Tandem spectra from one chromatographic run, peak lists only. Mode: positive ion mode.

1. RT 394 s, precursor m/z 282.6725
strong [above 25% of base peak]: [104.1102 / 114.9863 / 118.9249 / 121.0986 / 134.0330 / 136.9321 / 138.9598 / 149.1387 / 152.0356 / 158.0442 / 169.0143 / 169.0453 / 175.0281 / 184.0768 / 189.1653 / 191.0257 / 206.9233 / 214.9475 / 216.9825 / 222.0245 / 237.0504 / 238.0013 / 242.8895 / 252.9567 / 260.9172 / 269.0121 / 269.9221 / 270.9185]

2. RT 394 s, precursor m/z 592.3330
strong [above 25% of base peak]: [104.1074 / 431.2305 / 487.2535]
weak [below 25%]: [115.0440 / 177.1011 / 199.9743 / 283.1041 / 295.3114 / 303.2381 / 336.6561 / 339.2024 / 390.2267 / 393.0981 / 435.2643 / 442.2093 / 442.2637 / 447.2120 / 459.2190 / 471.3030 / 473.4398 / 479.2516 / 488.2603 / 494.7902 / 498.8017 / 507.5009 / 508.3979 / 531.1467 / 592.3308]

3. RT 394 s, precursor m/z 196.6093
strong [above 25% of base peak]: [113.9430 / 114.9799 / 115.0525 / 116.9355 / 121.0286 / 124.9906 / 135.0163 / 138.9536 / 139.0115 / 140.9519 / 142.0810 / 142.9316 / 152.9556 / 156.9650 / 157.9705 / 159.9691 / 170.9659 / 174.9750 / 175.0281 / 175.9720]
weak [below 25%]: [95.0850 / 101.0322 / 109.9590 / 141.0557 / 153.0257 / 167.0433 / 189.0422 / 194.9100]

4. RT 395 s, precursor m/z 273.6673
strong [above 25% of base peak]: [104.1079 / 112.9901 / 118.9209 / 136.9307 / 162.9497 / 180.9572 / 184.0749 / 192.9580 / 210.9704 / 228.9801 / 258.0457]
weak [below 25%]: [109.0427 / 125.0008 / 146.0535 / 151.0111 / 152.0425 / 154.9465 / 158.0392 / 188.9677 / 193.9664 / 196.9855 / 198.9680 / 214.9965 / 216.9825 / 222.9953 / 234.9483 / 237.9890 / 242.9081]

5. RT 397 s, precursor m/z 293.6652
strong [above 25% of base peak]: [104.1080 / 112.9939 / 119.0900 / 125.0017 / 136.9309 / 139.0326 / 154.9435 / 161.1366 / 172.9552 / 184.0747 / 192.9601 / 196.0118 / 200.9350 / 210.9719 / 215.9518 / 221.9385 / 240.1136 / 246.1566 / 251.1281 / 261.9321 / 269.9301 / 286.2942]
weak [below 25%]: [116.9732 / 130.0266 / 131.0081 / 162.8490 / 203.9282 / 257.1562]

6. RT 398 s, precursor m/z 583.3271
strong [above 25% of base peak]: [155.0116 / 184.0746 / 267.2643 / 335.2079 / 341.3092 / 342.3127 / 411.3133]
weak [below 25%]: [95.0871 / 111.0826 / 137.1289 / 145.0594 / 156.0193 / 183.2074 / 201.0763 / 295.0994 / 313.0993 / 318.0738 / 340.9420 / 348.6842 / 383.2251 / 384.8294 / 422.0667 / 430.3332 / 441.0633 / 447.8267 / 462.0082 / 493.2464 / 514.0543]

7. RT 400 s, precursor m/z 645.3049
strong [above 25% of base peak]: [216.9813 / 286.9928 / 465.2347 / 645.3054]
weak [below 25%]: [104.1099 / 184.0744 / 188.1020 / 214.9965 / 231.1492 / 278.9005 / 288.9979 / 304.9944 / 308.1222 / 311.0145 / 341.3060 / 359.0297 / 378.0841 / 389.3387 / 427.2012 / 466.2347 / 467.2432 / 481.1837 / 510.2574 / 513.2333 / 541.0493 / 561.0674 / 597.2284 / 632.4998]

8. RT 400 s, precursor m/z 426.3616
strong [above 25% of base peak]: [110.1031 / 120.0824 / 122.1060 / 144.1033 / 150.1368 / 163.1502 / 164.0831 / 180.9597 / 183.0701 / 183.1778 / 184.0705 / 206.0396 / 215.0928 / 217.1027 / 218.1009 / 222.9388 / 242.9298 / 264.2739 / 303.8541 / 309.2819 / 319.1999 / 327.3764 / 337.2070 / 337.8915 / 348.9370 / 361.2147 / 367.2859 / 426.3559]

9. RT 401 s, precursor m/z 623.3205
strong [above 25% of base peak]: [265.0104 / 283.0230 / 443.2544 / 623.3260]
weak [below 25%]: [157.1098 / 184.0688 / 184.1191 / 203.0558 / 222.0601 / 266.0141 / 267.0246 / 285.0328 / 293.2391 / 341.3060 / 342.3186 / 387.8244 / 409.0320 / 444.2579 / 445.2668 / 458.9589 / 461.2786 / 462.2703 / 486.2699 / 489.3512 / 528.0461 / 529.0389 / 552.4083 / 577.2004]

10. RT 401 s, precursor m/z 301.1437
strong [above 25% of base peak]: [118.9191 / 136.9318 / 154.9438 / 212.9224]
weak [below 25%]: [119.0834 / 131.0043 / 139.0302 / 172.9307 / 176.8920 / 180.9570 / 185.0655 / 192.9557 / 198.9681 / 206.8832 / 210.9160 / 214.9644 / 218.8981 / 221.0233 / 230.9279 / 236.9309 / 242.0776 / 244.9347 / 246.0417 / 247.1074 / 260.1777 / 262.9329 / 279.8852 / 299.1543]

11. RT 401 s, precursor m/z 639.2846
strong [above 25% of base peak]: [104.1059 / 128.9509 / 133.0831 / 150.0271 / 156.0838 / 184.0695 / 210.9565 / 233.1688 / 239.1233 / 261.1646 / 266.2869 / 357.0547 / 390.2936 / 391.0311 / 405.1530 / 407.3110 / 465.9221 / 477.2375 / 480.3022 / 488.3919 / 518.2502 / 527.1866 / 549.2150 / 583.2551 / 614.3478 / 635.4864 / 637.4747 / 639.2800]

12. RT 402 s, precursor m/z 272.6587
strong [above 25% of base peak]: [104.1120 / 112.9965 / 119.0900 / 122.9453 / 136.9295 / 143.0720 / 159.9615 / 180.9572 / 184.0743 / 185.0167 / 194.9878 / 196.1094 / 200.9437 / 204.1243 / 210.9638 / 213.9647 / 214.0113 / 225.8874 / 228.9848 / 231.1765 / 232.9258 / 239.1355 / 239.9611 / 246.1510 / 246.2540 / 251.9172 / 268.9533 / 269.9240]

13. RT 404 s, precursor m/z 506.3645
strong [above 25% of base peak]: [184.0764 / 195.0035 / 341.3057 / 443.2546 / 461.2677 / 462.2652 / 506.3646]
weak [below 25%]: [96.0929 / 104.1077 / 120.9669 / 145.9990 / 153.1316 / 155.0982 / 164.0087 / 176.9924 / 181.0261 / 218.0509 / 240.0985 / 326.0921 / 342.3137 / 374.8058 / 381.2985 / 404.0481 / 444.2481 / 444.2725 / 463.2749 / 464.3039 / 465.2307]

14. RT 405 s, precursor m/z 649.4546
strong [above 25% of base peak]: [649.4503]
weak [below 25%]: [149.1411 / 176.1040 / 184.0728 / 228.0853 / 238.1579 / 246.0916 / 298.9341 / 308.0564 / 328.9988 / 368.3187 / 375.2606 / 435.4236 / 436.4443 / 456.4085 / 465.3423 / 469.2573 / 475.2690 / 483.2596 / 487.2744 / 493.5381 / 495.2374 / 527.2129 / 530.7111 / 544.9866 / 554.3372 / 589.1776 / 597.7148]

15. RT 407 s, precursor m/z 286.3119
strong [above 25% of base peak]: [118.9236 / 131.0043 / 144.0950 / 148.0373 / 149.0151 / 152.0425 / 158.9663 / 159.0390 / 164.0295 / 167.9861 / 184.0727 / 185.0763 / 186.9492 / 197.0414 / 209.0098 / 210.9719 / 213.9210 / 213.9560 / 214.9410 / 216.9209 / 225.8485 / 228.9517 / 231.9154 / 232.8832 / 241.0135 / 242.9422 / 251.9424 / 278.9655]

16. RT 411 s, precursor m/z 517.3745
strong [above 25% of base peak]: [517.3759]
weak [below 25%]: [116.0666 / 177.0561 / 195.0020 / 197.0805 / 276.9198 / 324.3228 / 341.2083 / 342.0233 / 343.2390 / 347.0102 / 350.1425 / 374.7788 / 380.8644 / 399.8546 / 402.8488 / 403.8641 / 407.9057 / 422.8643 / 427.2712 / 445.2739 / 450.8557 / 454.1791 / 471.7784 / 474.2240 / 487.2359 / 506.3761 / 507.8013]

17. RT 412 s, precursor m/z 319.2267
strong [above 25% of base peak]: [104.1079 / 112.9890 / 134.9377 / 135.1158 / 136.9322 / 138.9645 / 146.1016 / 153.9849 / 162.9485 / 181.0507 / 182.9651 / 184.0790 / 191.0450 / 194.9100 / 198.9540 / 209.8969 / 210.9796 / 214.9294 / 252.9068 / 260.0012 / 261.9206 / 263.9149 / 278.9072 / 282.9132 / 290.9024 / 302.0355 / 314.9367 / 315.1522]

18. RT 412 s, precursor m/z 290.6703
strong [above 25% of base peak]: [104.1072 / 112.9901 / 118.9315 / 124.9986 / 136.9327 / 158.0449 / 162.9405 / 167.0440 / 178.9413 / 180.9543 / 182.9032 / 184.0712 / 191.9483 / 197.9923 / 206.9347 / 210.9686 / 218.1479 / 230.0069 / 235.9211 / 237.1117 / 240.0358 / 240.1128 / 251.9330 / 254.9995 / 256.0021 / 259.9306 / 273.1243]
weak [below 25%]: [183.1212]

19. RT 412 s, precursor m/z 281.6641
strong [above 25% of base peak]: [104.1074 / 112.9915 / 184.0746 / 210.9691]
weak [below 25%]: [118.9208 / 125.0019 / 131.0010 / 136.9308 / 158.0390 / 162.9495 / 162.9734 / 166.0637 / 172.9516 / 180.9614 / 185.0790 / 192.9592 / 198.9445 / 198.9701 / 209.0184 / 222.9953 / 228.9723 / 240.0284 / 240.1011 / 244.0240 / 246.9854 / 251.9077 / 258.0410 / 260.9134]

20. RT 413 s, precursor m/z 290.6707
strong [above 25% of base peak]: [98.9842 / 104.1064 / 109.1009 / 112.9881 / 113.9919 / 124.9995 / 131.0248 / 136.9309 / 160.9321 / 162.9453 / 167.0485 / 171.0775 / 181.0159 / 184.0743 / 192.9560 / 193.0860 / 210.9276 / 210.9641 / 223.0309 / 225.1133 / 240.0320 / 240.0940 / 240.9301 / 246.2353 / 261.1367 / 261.1610 / 281.7695 / 282.2475]

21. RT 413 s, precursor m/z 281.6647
strong [above 25% of base peak]: [112.9917 / 180.9570 / 184.0748 / 210.9692]
weak [below 25%]: [104.1078 / 124.9995 / 130.0277 / 131.0005 / 131.0316 / 136.9285 / 139.0353 / 152.0376 / 154.9451 / 158.0386 / 163.0184 / 163.9531 / 167.0588 / 192.9595 / 196.9464 / 198.9665 / 216.9796 / 221.0440 / 226.0157 / 228.9801 / 236.9823 / 240.0333 / 240.0987 / 264.0636]

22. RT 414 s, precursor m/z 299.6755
strong [above 25% of base peak]: [104.1068 / 112.9908 / 136.9342 / 158.0383 / 184.0746 / 210.9684 / 228.9769]
weak [below 25%]: [97.1003 / 125.0009 / 131.0023 / 135.1195 / 139.0335 / 159.1144 / 162.9491 / 162.9963 / 167.0389 / 180.9627 / 192.8980 / 236.8727 / 236.9867 / 238.1610 / 240.1012 / 251.2290 / 251.9298 / 252.9208 / 254.1808 / 268.3107 / 290.7667]

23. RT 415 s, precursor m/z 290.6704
strong [above 25% of base peak]: [102.9274 / 104.1053 / 107.0711 / 112.9937 / 128.9825 / 136.9332 / 144.0043 / 154.9446 / 180.9477 / 184.0738 / 185.0844 / 189.1270 / 192.9607 / 194.9128 / 198.9625 / 214.9206 / 222.0157 / 228.0582 / 237.1608 / 248.9033 / 248.9472 / 249.9185 / 258.0505 / 258.9049 / 263.9214 / 269.9200 / 272.1680 / 279.9385]

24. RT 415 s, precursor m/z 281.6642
strong [above 25% of base peak]: [95.0889 / 104.1069 / 112.9890 / 131.0024 / 136.9318 / 158.0385 / 163.0170 / 180.9597 / 184.0739 / 192.9597 / 198.9672 / 210.9720 / 236.9830 / 260.9134]
weak [below 25%]: [130.0243 / 134.9400 / 139.0373 / 144.0879 / 162.9474 / 166.0673 / 169.0428 / 181.0239 / 202.9375 / 204.9127 / 239.1479 / 240.0505 / 251.9187 / 257.9355]

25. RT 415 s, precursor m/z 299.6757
strong [above 25% of base peak]: [109.0988 / 112.9910 / 131.0020 / 136.9310 / 139.0396 / 141.0344 / 158.0376 / 167.0429 / 167.1411 / 172.9543 / 184.0753 / 192.9599 / 198.9400 / 198.9709 / 202.9574 / 208.0100 / 210.9738 / 212.1143 / 212.9171 / 212.9993 / 240.1060 / 241.0074 / 254.9417 / 254.9957 / 265.0866 / 267.1449 / 295.0891 / 296.0587]

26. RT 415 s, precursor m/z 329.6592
strong [above 25% of base peak]: [104.1076 / 154.0269 / 158.0363 / 160.0395 / 161.0482 / 167.0475 / 168.0444 / 179.0106 / 184.0740 / 210.9622 / 212.9443 / 228.9788 / 231.2309 / 233.0837 / 241.1031 / 251.1785 / 252.1478 / 261.9206 / 262.9168 / 275.8709 / 281.9073 / 282.1718 / 288.1757 / 297.1646 / 299.9077 / 309.6682 / 314.0324 / 321.9044]

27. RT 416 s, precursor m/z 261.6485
strong [above 25% of base peak]: [193.1220 / 221.9207 / 236.9498]
weak [below 25%]: [113.0736 / 133.0739 / 134.9377 / 136.0938 / 136.9309 / 154.9396 / 162.0221 / 170.0820 / 174.9492 / 180.1173 / 189.1256 / 196.9827 / 198.0455 / 198.9119 / 200.9240 / 201.9125 / 204.9213 / 218.9399 / 228.1423 / 230.9262 / 238.9448 / 252.9322 / 254.9566 / 259.0682 / 259.9627]

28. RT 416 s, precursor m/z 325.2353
strong [above 25% of base peak]: [186.2234 / 187.2240]
weak [below 25%]: [95.0947 / 98.9802 / 102.9254 / 104.1099 / 117.0356 / 139.0044 / 144.9324 / 147.1209 / 150.0929 / 166.9996 / 167.0690 / 177.9046 / 181.0239 / 184.0813 / 184.2031 / 216.9254 / 226.9044 / 241.9444 / 246.9948 / 261.9399 / 262.9287 / 265.9070 / 267.7080 / 269.0741 / 279.0568 / 283.1476]

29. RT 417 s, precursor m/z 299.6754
strong [above 25% of base peak]: [90.9811 / 104.1168 / 109.1030 / 112.9874 / 118.9141 / 123.1131 / 131.0863 / 136.9332 / 149.0973 / 154.9468 / 165.0098 / 174.9465 / 184.0779 / 185.0790 / 192.9588 / 194.9072 / 211.9694 / 218.9629 / 222.0245 / 222.0453 / 230.9300 / 239.8994 / 242.0156 / 248.9452 / 251.9140 / 258.1401 / 267.9034 / 288.8896]

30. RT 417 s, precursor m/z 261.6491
strong [above 25% of base peak]: [97.9927 / 109.1030 / 124.9728 / 134.9400 / 143.9517 / 144.9085 / 152.9532 / 163.9556 / 172.9516 / 173.0197 / 180.9516 / 200.9262 / 205.1151 / 210.9738 / 213.9560 / 218.9361 / 220.9405 / 236.9481 / 251.1407 / 252.9322 / 259.0586]
weak [below 25%]: [162.9344 / 191.9483 / 196.9017 / 211.0692 / 219.1190 / 231.0615 / 251.9298]

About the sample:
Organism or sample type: Homo sapiens
Acquired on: maXis
Preparation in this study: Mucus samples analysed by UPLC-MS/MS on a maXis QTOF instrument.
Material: sinus mucus
Title: CF sinusitis samples
